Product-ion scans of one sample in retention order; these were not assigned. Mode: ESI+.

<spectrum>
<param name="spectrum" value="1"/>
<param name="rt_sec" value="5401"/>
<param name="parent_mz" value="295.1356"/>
<peaks>
<peak m_z="277.210" intensity="100"/>
<peak m_z="237.117" intensity="28"/>
<peak m_z="235.083" intensity="21"/>
<peak m_z="179.057" intensity="15"/>
<peak m_z="278.251" intensity="11"/>
<peak m_z="259.299" intensity="9"/>
<peak m_z="207.189" intensity="7"/>
<peak m_z="253.130" intensity="6"/>
<peak m_z="249.310" intensity="5"/>
<peak m_z="221.093" intensity="5"/>
<peak m_z="137.048" intensity="4"/>
<peak m_z="123.112" intensity="4"/>
<peak m_z="193.091" intensity="4"/>
<peak m_z="223.098" intensity="4"/>
</peaks>
</spectrum>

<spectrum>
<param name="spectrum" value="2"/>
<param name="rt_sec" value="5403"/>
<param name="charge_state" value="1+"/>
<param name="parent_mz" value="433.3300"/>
<peaks>
<peak m_z="433.328" intensity="100"/>
<peak m_z="268.908" intensity="100"/>
<peak m_z="415.409" intensity="95"/>
<peak m_z="289.069" intensity="66"/>
<peak m_z="275.024" intensity="64"/>
<peak m_z="320.898" intensity="57"/>
<peak m_z="141.103" intensity="48"/>
<peak m_z="322.837" intensity="46"/>
<peak m_z="416.288" intensity="41"/>
<peak m_z="127.026" intensity="35"/>
<peak m_z="373.112" intensity="30"/>
<peak m_z="293.218" intensity="25"/>
<peak m_z="85.083" intensity="23"/>
<peak m_z="375.166" intensity="17"/>
</peaks>
</spectrum>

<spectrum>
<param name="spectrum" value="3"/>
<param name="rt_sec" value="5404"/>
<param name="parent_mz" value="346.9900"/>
<peaks>
<peak m_z="104.992" intensity="100"/>
<peak m_z="286.981" intensity="48"/>
<peak m_z="184.987" intensity="31"/>
<peak m_z="303.259" intensity="22"/>
</peaks>
</spectrum>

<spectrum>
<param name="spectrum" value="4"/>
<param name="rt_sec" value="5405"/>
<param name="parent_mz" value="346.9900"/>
<peaks>
<peak m_z="329.204" intensity="100"/>
<peak m_z="287.041" intensity="58"/>
<peak m_z="305.164" intensity="33"/>
<peak m_z="289.078" intensity="31"/>
<peak m_z="328.353" intensity="29"/>
<peak m_z="311.311" intensity="29"/>
<peak m_z="265.028" intensity="27"/>
<peak m_z="304.200" intensity="25"/>
<peak m_z="259.278" intensity="25"/>
<peak m_z="301.137" intensity="22"/>
<peak m_z="186.986" intensity="17"/>
<peak m_z="285.322" intensity="15"/>
<peak m_z="303.189" intensity="14"/>
<peak m_z="177.053" intensity="14"/>
</peaks>
</spectrum>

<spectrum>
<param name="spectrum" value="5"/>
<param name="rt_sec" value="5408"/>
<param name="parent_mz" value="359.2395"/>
<peaks>
<peak m_z="341.180" intensity="100"/>
<peak m_z="299.072" intensity="40"/>
<peak m_z="301.231" intensity="27"/>
<peak m_z="317.165" intensity="26"/>
<peak m_z="342.262" intensity="16"/>
<peak m_z="275.132" intensity="14"/>
<peak m_z="274.106" intensity="13"/>
<peak m_z="285.190" intensity="12"/>
<peak m_z="179.181" intensity="11"/>
<peak m_z="197.106" intensity="10"/>
<peak m_z="315.140" intensity="10"/>
<peak m_z="331.305" intensity="10"/>
<peak m_z="259.263" intensity="8"/>
<peak m_z="323.232" intensity="8"/>
</peaks>
</spectrum>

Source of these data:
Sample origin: Homo sapiens
MS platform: LTQ Orbitrap Velos
This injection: material: Calu-3 2B4 cells; treatment: MERS-CoV delta35 mutant infection; method: lipidomics, positive mode; time: 12 hours
Study: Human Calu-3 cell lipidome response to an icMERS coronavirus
